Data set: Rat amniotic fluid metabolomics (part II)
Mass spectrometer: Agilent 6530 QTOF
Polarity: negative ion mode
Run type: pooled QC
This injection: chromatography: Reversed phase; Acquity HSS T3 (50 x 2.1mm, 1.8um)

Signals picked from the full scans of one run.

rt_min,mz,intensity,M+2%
0.49,174.956,1.3e5,2
0.49,304.914,8.4e4,3
0.49,434.872,3.8e4,5
0.49,564.829,1.3e4,-
0.49,262.931,1.2e4,61
0.50,288.936,1.6e5,16
0.50,272.959,1.3e5,32
0.50,418.894,8.6e4,19
0.50,402.917,7.5e4,35
0.50,548.852,3.6e4,20
0.50,532.875,3.5e4,37
0.50,516.897,1.6e4,49
0.50,386.939,1.3e4,-
0.50,678.810,1.2e4,24
0.51,272.958,1.2e5,33
0.52,158.978,1.0e5,16
0.52,486.882,2.5e4,21
0.52,470.905,1.9e4,-
0.52,616.839,1.4e4,-
0.53,356.924,3.5e4,-
0.53,424.912,3.0e4,-
0.53,492.899,2.2e4,-
0.53,440.889,2.1e4,-
0.53,372.901,1.6e4,-
0.53,362.941,7.7e4,-
0.53,226.966,7.1e4,17
0.53,294.954,5.1e4,17
0.53,242.943,5.1e4,-
0.53,378.919,4.7e4,-
0.53,310.931,3.5e4,-
0.53,508.876,1.6e4,-
0.53,576.865,1.6e4,-
0.53,628.873,1.5e4,-
0.54,248.960,1.1e5,-
0.54,316.948,8.5e4,-
0.54,384.935,5.2e4,-
0.54,452.924,4.9e4,-
0.54,180.972,4.2e4,-
0.54,520.911,3.9e4,-
0.54,514.893,3.3e4,-
0.54,582.881,3.1e4,-
0.54,446.906,2.9e4,-
0.54,604.872,1.3e4,-
0.55,112.986,2.4e5,-
0.56,102.957,6.3e4,-
0.56,238.931,3.5e4,-
0.56,306.919,2.8e4,-
0.56,296.890,2.1e4,-
0.56,104.954,1.9e4,-
0.56,228.903,1.5e4,-
0.56,298.887,1.4e4,-
0.56,374.907,1.2e4,-
0.57,278.829,1.4e4,-
0.61,92.892,5.2e4,-
0.61,94.889,3.2e4,-
0.61,145.022,2.0e4,-
0.63,268.758,2.9e4,-
0.63,146.007,2.2e4,-
0.63,270.756,1.9e4,-
0.63,266.761,1.8e4,-
0.63,152.843,1.7e4,-
0.63,61.958,1.4e4,-
0.63,164.999,1.2e4,-
0.63,208.803,1.1e4,-
0.63,214.991,2.8e6,35
0.63,134.990,1.3e5,-
0.63,150.846,1.8e4,-
0.63,210.800,1.4e4,-
0.64,955.971,1.2e4,35
0.65,343.953,3.7e4,-
0.65,392.966,2.2e4,38
0.67,795.153,1.5e4,-
0.69,963.190,1.3e4,13
0.69,863.125,1.2e4,9
0.70,741.075,3.3e4,-
0.70,841.142,3.2e4,10
0.70,819.160,2.6e4,-
0.70,641.009,1.3e4,-
0.71,405.018,3.1e5,-
0.73,941.210,6.1e4,13
0.73,957.179,1.6e4,-
0.76,935.198,2.2e4,17
0.77,291.082,2.2e6,-
0.77,605.156,3.7e5,6
0.77,919.228,1.1e5,12
0.78,389.052,4.3e4,-
0.78,621.127,2.5e4,13
0.80,129.019,9.8e4,2
0.80,85.029,1.5e4,-
0.81,173.008,3.8e5,2
0.81,627.137,4.5e4,-
0.82,89.025,4.0e5,1
0.82,459.110,3.1e4,-
0.82,179.055,2.6e4,-
0.82,125.000,2.5e4,-
0.82,269.087,1.7e4,4
0.83,187.041,3.2e4,2
0.84,313.064,9.8e4,-
0.85,128.035,2.6e5,-
0.88,343.993,4.8e4,-
0.89,145.014,1.8e4,-
0.91,146.982,1.3e4,-
0.93,481.092,3.1e4,4
0.93,201.037,3.2e4,-
0.93,279.034,2.3e4,-
0.95,167.019,3.8e5,1
0.95,89.023,2.6e5,1
0.95,357.030,3.2e4,-
0.96,303.031,1.4e4,-
0.97,335.048,3.5e5,2
0.97,649.121,3.9e4,7
0.98,381.027,9.6e4,3
0.98,595.036,1.7e4,10
0.98,359.045,1.3e5,3
0.98,289.033,1.1e4,-
0.99,191.017,2.7e6,2
0.99,111.006,6.7e4,-
1.00,420.998,1.6e4,11
1.00,613.018,1.2e4,7
1.01,405.026,2.5e5,4
1.01,619.036,3.9e4,8
1.01,641.017,1.7e4,9
1.01,635.005,1.1e4,11
1.02,527.072,1.2e4,9
1.03,427.008,1.9e4,6
1.04,248.977,1.4e4,-
1.05,331.028,1.2e4,-
1.06,117.019,6.4e4,-
1.07,129.021,2.1e4,-
1.10,313.065,2.2e4,-
1.15,128.035,1.1e5,-
1.21,130.051,1.4e4,-
1.28,180.066,6.5e4,2
1.28,248.053,1.1e4,-
1.29,117.019,9.8e4,-
1.32,279.039,8.5e4,33
1.34,189.040,1.5e4,-
1.48,130.050,2.1e4,-
1.48,231.134,1.4e4,-
1.48,217.030,1.3e4,-
1.48,130.087,5.4e4,1
1.48,215.034,3.7e4,-
1.48,243.063,1.8e4,36
1.48,171.027,1.7e4,-
1.54,198.074,1.3e4,-
1.60,103.040,3.2e4,-
1.62,160.998,1.1e4,-
1.65,129.060,5.1e4,-
1.76,286.072,1.5e4,-
1.78,326.088,2.2e4,-
1.83,343.077,3.2e4,-
1.83,218.002,1.9e4,-
1.83,196.020,1.2e4,-
1.84,160.044,2.8e5,5
1.84,228.031,2.8e4,5
1.84,321.094,2.2e4,11
2.08,456.257,1.3e4,5
2.15,115.040,5.8e4,-
2.22,326.088,4.2e4,3
2.40,230.013,5.4e4,-
2.45,188.986,1.4e5,-
2.47,232.059,3.7e4,3
2.48,164.072,2.0e5,-
2.48,351.133,1.5e4,-
2.48,683.267,1.3e4,10
2.49,117.056,2.3e4,-
2.55,165.042,1.3e4,-
2.79,174.956,1.5e4,-
2.99,172.991,2.2e5,-
3.19,174.958,1.5e4,-
3.29,212.002,1.7e5,6
3.39,185.043,1.7e4,-
3.49,117.056,1.8e5,-
3.49,257.100,4.0e4,2
3.54,571.285,5.8e4,6
3.54,229.155,1.1e4,-
3.56,261.041,1.6e4,71
3.57,203.083,3.0e5,38
3.57,407.173,6.0e4,76
3.57,429.154,3.2e4,76
3.58,271.070,2.7e4,-
3.58,239.059,1.5e4,68
3.79,181.050,1.7e4,-
3.80,203.002,1.7e4,5
3.86,254.081,6.2e4,31
3.86,218.105,5.9e4,1
3.86,397.221,1.3e4,-
4.29,197.043,2.8e4,-
4.29,129.056,4.3e5,1
4.29,281.101,3.0e4,3
4.40,179.057,3.4e4,-
4.57,203.002,3.6e4,5
4.68,187.014,1.2e4,35
4.69,197.043,2.9e4,3
4.69,129.056,5.8e5,1
4.69,281.101,3.7e4,-
4.76,165.019,1.5e5,1
4.77,121.029,1.3e4,-
4.78,178.051,8.1e4,2
5.13,230.012,1.2e4,-
